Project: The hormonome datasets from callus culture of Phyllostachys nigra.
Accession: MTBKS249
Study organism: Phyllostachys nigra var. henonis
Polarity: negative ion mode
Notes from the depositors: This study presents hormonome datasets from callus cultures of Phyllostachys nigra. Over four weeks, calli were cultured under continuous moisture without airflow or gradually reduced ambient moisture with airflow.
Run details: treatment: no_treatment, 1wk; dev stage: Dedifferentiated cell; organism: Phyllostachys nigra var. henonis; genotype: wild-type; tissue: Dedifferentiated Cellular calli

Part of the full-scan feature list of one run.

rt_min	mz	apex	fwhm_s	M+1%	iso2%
8.60	141.056	8.7e3	7	-	-
8.62	137.024	1.0e5	12	-	-
8.64	141.092	2.0e4	6	-	-
8.65	137.019	4.4e2	2	-	-
8.67	140.994	6.2e2	5	-	-
8.72	347.227	5.6e3	5	-	-
8.74	349.094	1.2e4	4	-	-
8.74	349.169	5.2e3	3	-	-
8.75	347.161	4.8e4	5	-	-
8.75	347.089	1.1e4	9	-	-
8.76	347.118	3.1e4	4	-	-
8.79	349.224	2.8e4	11	-	-
8.79	349.132	3.9e3	5	-	-
8.80	347.147	1.5e4	4	-	-
8.83	349.105	1.3e4	11	-	-
8.83	349.133	3.5e3	2	-	-
8.84	349.115	1.2e4	11	-	-
8.87	349.177	4.5e4	4	-	-
8.88	347.161	4.2e4	4	-	-
8.90	349.151	2.5e5	15	-	-
8.91	347.078	2.2e3	6	-	-
8.97	347.078	2.8e3	6	-	-
8.97	349.133	3.0e3	4	-	-
9.01	347.227	2.4e3	4	-	-
9.03	347.006	1.6e3	2	-	-
9.06	347.190	1.4e4	5	-	-
9.09	349.163	2.3e6	4	-	-
9.11	347.153	2.0e3	2	-	-
9.12	347.117	4.2e3	7	-	-
9.12	347.227	4.1e3	5	-	-
9.12	349.223	4.7e4	6	-	-
9.17	347.172	1.7e5	9	-	-
9.21	347.055	1.4e3	4	-	-
9.24	349.094	4.9e5	4	-	-
9.26	349.187	2.8e5	12	-	-
9.28	347.079	1.7e3	3	-	-
9.30	346.961	5.3e3	5	-	-
9.36	349.223	2.6e4	6	-	-
9.36	347.198	5.2e3	9	-	-
9.36	347.145	3.1e3	9	-	-
9.40	349.163	5.8e3	4	-	-
9.41	349.094	2.3e4	5	-	-
9.43	347.126	1.2e5	6	-	-
9.43	349.132	5.1e3	21	-	-
9.44	347.135	6.0e5	4	-	-
9.46	349.141	2.9e4	5	-	-
9.46	346.995	9.3e4	47	-	-
9.47	347.226	6.3e3	9	-	-
9.52	174.020	1.8e3	55	-	-
9.58	174.122	9.0e2	2	-	-
9.67	179.088	7.5e4	4	-	-
9.73	174.049	1.1e3	17	-	-
9.74	179.119	8.7e3	5	-	-
9.76	179.091	1.4e3	5	-	-
9.83	179.108	1.9e3	2	-	-
9.86	174.085	1.4e5	5	-	-
9.89	179.014	2.2e4	66	-	-
9.90	174.122	1.1e4	5	-	-
9.94	174.097	2.5e3	6	-	-
10.08	174.097	8.8e2	5	-	-
10.11	179.035	1.7e5	7	-	-
10.15	179.048	8.3e4	5	-	-
10.16	174.041	2.2e3	18	-	-
10.18	174.049	1.4e3	19	-	-
10.26	179.010	1.3e4	23	-	-
10.31	179.119	1.2e4	5	-	-
10.33	174.097	3.8e3	7	-	-
10.35	179.056	5.1e3	67	-	-
10.39	173.995	6.9e2	4	-	-
10.42	174.122	7.5e3	6	-	-
10.47	179.072	4.4e4	8	-	-
10.50	179.083	1.2e3	9	-	-
10.51	178.943	7.3e2	2	-	-
10.54	173.995	9.3e2	2	-	-
10.55	179.030	7.6e2	2	-	-
10.60	179.079	2.5e3	2	-	-
10.62	174.028	7.6e2	4	-	-
10.63	179.087	7.6e5	5	-	-
10.67	174.085	5.2e4	6	-	-
10.72	174.110	1.5e3	4	-	-
10.76	174.056	8.2e3	6	-	-
10.86	178.994	3.6e3	89	-	-
10.88	179.075	1.2e3	4	-	-
10.88	179.108	1.1e3	6	-	-
10.88	179.066	5.8e2	2	-	-
10.89	179.021	9.9e2	3	-	-
10.90	179.046	2.2e3	11	-	-
10.90	179.029	6.1e2	3	-	-
10.91	179.083	9.5e2	2	-	-
10.93	174.077	6.3e2	3	-	-
10.96	174.049	1.4e3	15	-	-
10.98	179.108	1.1e3	4	-	-
11.04	174.110	3.6e3	5	-	-
11.05	179.071	4.9e5	7	-	-
11.06	174.122	2.0e4	5	-	-
11.10	174.097	7.3e2	3	-	-
11.13	179.060	1.1e3	3	-	-
11.14	174.085	2.6e4	8	-	-
11.16	173.995	1.0e3	3	-	-
11.18	174.077	3.4e3	8	-	-
11.22	173.995	1.2e3	3	-	-
11.25	179.071	4.5e5	6	-	-
11.25	174.122	2.3e4	11	-	-
11.28	174.049	1.2e3	15	-	-
11.29	179.082	1.5e3	3	-	-
11.35	173.995	9.8e2	4	-	-
11.37	179.026	2.7e3	2	-	-
11.40	173.995	1.2e3	2	-	-
11.43	179.035	9.9e5	6	-	-
11.48	173.995	1.2e3	3	-	-
11.48	179.108	1.5e3	4	-	-
11.53	269.067	2.3e3	11	-	-
11.54	263.140	1.3e3	4	-	-
11.54	269.123	4.2e3	3	-	-
11.55	263.056	3.9e3	40	-	-
11.57	263.041	1.2e3	4	-	-
11.60	269.060	2.0e3	4	-	-
11.70	263.092	3.8e4	7	-	-
11.73	263.068	2.0e3	6	-	-
11.76	269.115	2.3e3	8	-	-
11.76	269.123	2.0e3	11	-	-
11.79	263.035	3.6e3	30	-	-
11.80	263.041	1.4e3	3	-	-
11.81	263.104	6.9e3	18	-	-
11.83	263.140	3.1e3	6	-	-
11.83	269.067	2.4e3	8	-	-
11.88	269.059	2.5e3	5	-	-
11.89	263.069	2.1e3	18	-	-
11.91	269.248	2.0e3	4	-	-
11.94	269.114	1.3e3	5	-	-
11.98	262.934	1.5e3	9	-	-
11.98	269.123	1.6e3	2	-	-
12.00	263.140	9.0e2	2	-	-
12.04	269.124	1.7e3	4	-	-
12.09	263.093	2.8e4	14	-	-
12.09	269.166	1.2e4	5	-	-
12.11	269.067	3.1e3	4	-	-
12.16	269.115	5.0e3	6	-	-
12.16	269.094	2.7e3	3	-	-
12.18	263.129	9.0e4	5	-	-
12.19	269.078	1.2e3	2	-	-
12.20	263.114	3.7e3	7	-	-
12.23	269.103	3.1e5	5	-	-
12.29	263.041	1.7e3	4	-	-
12.31	269.176	2.2e4	5	-	-
12.31	269.123	4.0e3	6	-	-
12.32	269.088	7.4e3	54	-	-
12.33	262.993	1.2e3	4	-	-
12.34	269.023	1.8e3	4	-	-
12.35	269.248	1.1e3	3	-	-
12.36	269.059	2.5e3	5	-	-
12.37	263.150	2.8e4	4	-	-
12.42	263.035	2.1e3	5	-	-
12.43	269.093	1.8e4	4	-	-
12.43	269.159	6.4e3	5	-	-
12.44	269.046	4.5e3	6	-	-
12.46	263.041	1.3e3	9	-	-
12.48	263.104	5.6e5	5	-	-
12.51	269.067	2.0e3	15	-	-
12.52	269.005	1.7e3	2	-	-
12.52	268.980	1.4e3	2	-	-
12.52	269.114	1.4e3	8	-	-
12.52	263.140	2.9e3	8	-	-
12.53	269.150	5.6e3	4	-	-
12.53	262.976	2.7e3	22	-	-
12.53	269.158	1.1e3	4	-	-
12.54	263.035	1.8e3	3	-	-
12.57	269.059	2.0e3	7	-	-
12.57	269.130	1.2e3	3	-	-
12.64	263.092	7.5e5	4	-	-
12.67	269.249	1.5e3	10	-	-
12.68	269.082	1.5e3	2	-	-
12.70	263.069	2.1e3	16	-	-
12.70	262.934	1.1e3	3	-	-
12.71	269.059	2.2e3	4	-	-
12.73	269.150	6.6e3	5	-	-
12.80	269.249	1.4e3	2	-	-
12.80	263.041	1.3e3	5	-	-
12.80	269.046	2.6e3	5	-	-
12.82	263.140	1.4e3	5	-	-
12.83	263.035	1.2e3	3	-	-
12.87	262.992	1.1e3	3	-	-
12.88	263.035	1.1e3	3	-	-
12.90	269.249	1.9e3	8	-	-
12.90	269.123	1.7e3	9	-	-
12.91	263.129	6.8e4	4	-	-
12.92	263.104	1.2e4	10	-	-
12.94	263.140	2.0e3	2	-	-
12.95	269.176	3.5e4	5	-	-
12.95	263.186	1.3e3	3	-	-
12.96	263.035	1.7e3	2	-	-
12.99	269.103	6.2e4	6	-	-
12.99	269.130	1.6e4	4	-	-
13.04	262.935	1.1e3	6	-	-
13.06	262.976	1.1e3	2	-	-
13.09	269.166	1.2e6	5	-	-
13.15	269.175	2.2e4	8	-	-
13.15	263.129	1.0e6	5	-	-
13.18	263.041	3.8e3	7	-	-
13.18	269.025	2.2e3	4	-	-
13.19	269.046	4.8e3	4	-	-
13.20	269.067	1.8e3	4	-	-
13.21	263.025	4.3e3	4	-	-
13.26	269.249	1.4e3	3	-	-
13.27	262.993	7.9e2	4	-	-
13.29	269.067	1.9e3	6	-	-
13.33	268.999	6.0e4	5	-	-
13.35	269.123	2.5e3	10	-	-
13.35	269.082	1.4e3	4	-	-
13.38	269.151	1.5e3	4	-	-
13.41	269.176	1.8e4	6	-	-
13.42	269.067	2.4e3	8	-	-
13.43	263.069	1.7e3	12	-	-
13.44	269.159	1.7e4	6	-	-
13.46	263.035	1.3e3	2	-	-
13.48	263.140	1.4e3	7	-	-
13.48	262.976	1.1e3	4	-	-
13.51	263.035	1.5e3	6	-	-
13.55	263.056	3.6e3	16	-	-
13.56	269.139	1.2e5	26	-	-
13.57	268.999	2.5e4	6	-	-
13.59	269.081	3.5e3	12	-	-
13.60	262.976	8.8e2	2	-	-
13.62	269.067	1.6e3	8	-	-
13.65	262.934	1.6e3	7	-	-
13.67	263.041	1.5e3	4	-	-
13.70	269.115	2.7e3	16	-	-
13.72	262.935	1.7e3	6	-	-
13.74	269.249	1.1e3	5	-	-
13.75	269.123	1.4e3	8	-	-
13.76	262.988	1.1e4	5	-	-
13.80	263.149	4.6e3	8	-	-
13.84	263.035	1.6e3	3	-	-
13.86	263.069	1.2e3	3	-	-
13.87	269.159	1.4e3	3	-	-
13.90	269.082	5.4e4	5	-	-
13.90	269.176	2.0e4	11	-	-
13.94	262.935	1.2e3	7	-	-
13.94	262.993	1.1e3	2	-	-
13.97	263.035	1.7e3	4	-	-
13.99	263.140	1.6e3	14	-	-
14.01	269.123	2.3e3	9	-	-
14.03	262.934	1.5e3	3	-	-
14.04	269.059	2.7e3	6	-	-
14.04	269.249	1.1e3	3	-	-
14.05	269.114	2.6e3	14	-	-
14.05	263.113	2.2e3	28	-	-
14.09	263.140	1.4e3	9	-	-
14.09	263.035	1.2e3	3	-	-
14.10	268.999	1.0e4	6	-	-
14.16	269.159	1.2e3	2	-	-
14.16	263.086	1.2e3	5	-	-
14.17	269.067	1.8e3	10	-	-
14.20	263.041	1.6e3	7	-	-
14.20	262.992	1.3e3	4	-	-
14.25	268.980	2.3e3	2	-	-
14.25	269.082	9.7e2	2	-	-
14.26	263.056	2.8e3	6	-	-
14.27	263.068	1.2e3	9	-	-
14.29	269.176	2.3e5	6	-	-
14.31	263.041	1.8e3	4	-	-
14.32	262.935	1.8e3	12	-	-
14.35	269.151	9.8e2	2	-	-
14.35	263.104	1.5e4	6	-	-
14.37	269.006	1.2e3	2	-	-
14.38	269.017	1.8e3	4	-	-
14.42	269.082	2.5e3	9	-	-
14.44	269.067	2.0e3	9	-	-
14.44	263.041	1.5e3	8	-	-
14.45	269.130	1.6e3	4	-	-
14.47	263.006	3.0e4	4	-	-
14.52	209.020	1.2e3	3	-	-
14.52	214.072	1.3e3	4	-	-
14.55	209.071	2.9e3	4	-	-
14.56	209.061	1.2e3	3	-	-
14.59	209.155	6.7e2	2	-	-
14.60	214.080	1.2e3	5	-	-
14.61	209.101	1.2e3	7	-	-
14.62	209.005	6.5e3	149	-	-
14.64	214.117	1.0e5	5	-	-
14.72	209.077	1.1e3	3	-	-
14.72	214.145	1.9e6	5	-	-
14.77	209.067	1.2e4	149	-	-
14.78	214.003	1.6e3	8	-	-
14.87	214.063	1.7e3	8	-	-
14.88	214.072	1.4e3	5	-	-
14.93	209.101	4.4e4	5	-	-
14.97	214.109	3.0e4	7	-	-
15.01	209.155	1.0e3	9	-	-
15.01	214.039	1.4e3	3	-	-
15.02	214.088	7.8e2	2	-	-
15.06	209.013	1.5e3	4	-	-
15.09	209.057	2.2e3	3	-	-
15.14	214.063	2.2e3	10	-	-
15.14	209.082	3.8e4	8	-	-
15.16	214.039	7.6e2	3	-	-
15.19	214.117	3.0e4	5	-	-
15.22	214.149	6.7e5	6	-	-
15.30	209.155	1.2e3	3	-	-
15.31	209.013	1.1e3	9	-	-
15.33	214.081	1.1e3	4	-	-
15.35	208.985	1.9e3	16	-	-
15.39	209.155	1.1e3	7	-	-
15.43	214.036	8.6e2	3	-	-
15.44	214.182	1.1e3	2	-	-
15.45	214.091	4.4e3	6	-	-
15.47	214.150	2.1e4	6	-	-
15.52	214.080	1.2e3	5	-	-
15.65	214.072	1.3e3	5	-	-
15.66	209.059	2.8e3	6	-	-
15.69	214.154	2.0e3	2	-	-
15.72	209.014	1.2e3	5	-	-
15.73	214.003	1.9e3	19	-	-
15.74	214.072	9.2e2	4	-	-
15.74	209.155	1.0e3	6	-	-
15.77	209.082	1.3e4	10	-	-
15.79	214.150	1.1e3	5	-	-
15.82	214.063	1.9e3	16	-	-
15.82	208.985	1.4e3	3	-	-
15.83	209.155	1.2e3	2	-	-
15.87	214.153	1.3e3	8	-	-
15.87	214.150	1.2e3	2	-	-
15.96	209.101	4.5e4	6	-	-
15.97	214.072	1.4e3	5	-	-
15.99	214.109	2.6e3	34	-	-
16.00	209.155	9.4e2	4	-	-
16.00	214.152	1.2e3	3	-	-
16.03	209.118	1.8e4	29	-	-
16.05	214.181	1.7e3	4	-	-
16.07	209.013	1.2e3	8	-	-
16.10	214.072	1.2e3	5	-	-
16.14	209.072	5.0e3	6	-	-
16.17	209.082	4.1e5	6	-	-
16.18	209.101	8.8e4	6	-	-
16.21	214.063	1.3e3	4	-	-
16.25	214.072	1.0e3	7	-	-
16.27	209.009	4.0e3	45	-	-
16.27	209.155	1.0e3	4	-	-
16.30	214.063	1.4e3	6	-	-
16.31	209.056	1.1e3	5	-	-
16.38	209.155	9.5e2	3	-	-
16.40	214.080	1.5e3	10	-	-
16.40	208.985	1.6e3	8	-	-
16.41	209.101	7.9e2	2	-	-
16.42	214.153	1.8e3	6	-	-
16.43	213.952	8.6e2	3	-	-
16.44	214.072	8.9e2	4	-	-
16.45	209.013	1.6e3	5	-	-
16.50	214.145	9.7e4	7	-	-
16.50	209.021	1.3e3	5	-	-
16.52	209.155	1.1e3	6	-	-
16.54	214.063	1.7e3	11	-	-
16.57	209.155	1.2e3	5	-	-
16.58	214.153	1.5e3	6	-	-
16.58	208.985	1.9e3	22	-	-
16.61	213.952	9.1e2	2	-	-
16.65	209.013	1.3e3	5	-	-
16.66	209.020	9.7e2	5	-	-
16.68	208.940	4.2e3	24	-	-
16.73	214.063	1.7e3	20	-	-
16.73	214.072	1.0e3	3	-	-
16.76	214.153	2.7e3	6	-	-
16.77	209.046	5.9e3	58	-	-
16.80	209.057	2.3e3	11	-	-
16.80	214.003	1.9e3	22	-	-
16.83	209.013	1.7e3	6	-	-
16.83	214.072	1.1e3	4	-	-
16.84	209.101	1.5e3	5	-	-
16.87	214.109	1.8e3	16	-	-
16.88	209.013	1.2e3	6	-	-
16.90	209.155	1.8e3	9	-	-
16.97	213.952	8.9e2	3	-	-
16.98	214.063	1.5e3	3	-	-
17.03	333.167	4.8e4	4	-	-
17.03	331.213	7.2e4	9	-	-
17.03	333.136	1.0e4	5	-	-
17.07	331.119	1.2e4	7	-	-
17.07	333.182	5.1e3	7	-	-
17.08	331.072	6.1e3	6	-	-
17.10	333.147	2.6e3	7	-	-
17.12	333.111	1.9e3	8	-	-
17.14	331.188	2.0e3	5	-	-
17.15	333.156	4.1e3	10	-	-
17.15	333.100	1.3e3	3	-	-
17.17	331.104	4.8e3	27	-	-
17.18	333.119	4.2e3	16	-	-
17.18	333.208	2.6e3	7	-	-
17.21	331.204	1.9e3	8	-	-
17.22	330.984	2.2e3	5	-	-
17.23	331.140	9.0e3	30	-	-
17.27	331.167	3.0e3	10	-	-
17.28	333.147	2.6e3	8	-	-
17.29	333.171	1.3e4	9	-	-
17.30	331.249	5.2e4	5	-	-
17.30	331.119	2.1e4	6	-	-
17.31	333.255	1.7e3	3	-	-
17.34	333.050	1.1e3	3	-	-
17.36	333.183	1.5e3	2	-	-
17.36	331.131	2.5e3	19	-	-
17.37	333.229	3.7e3	13	-	-
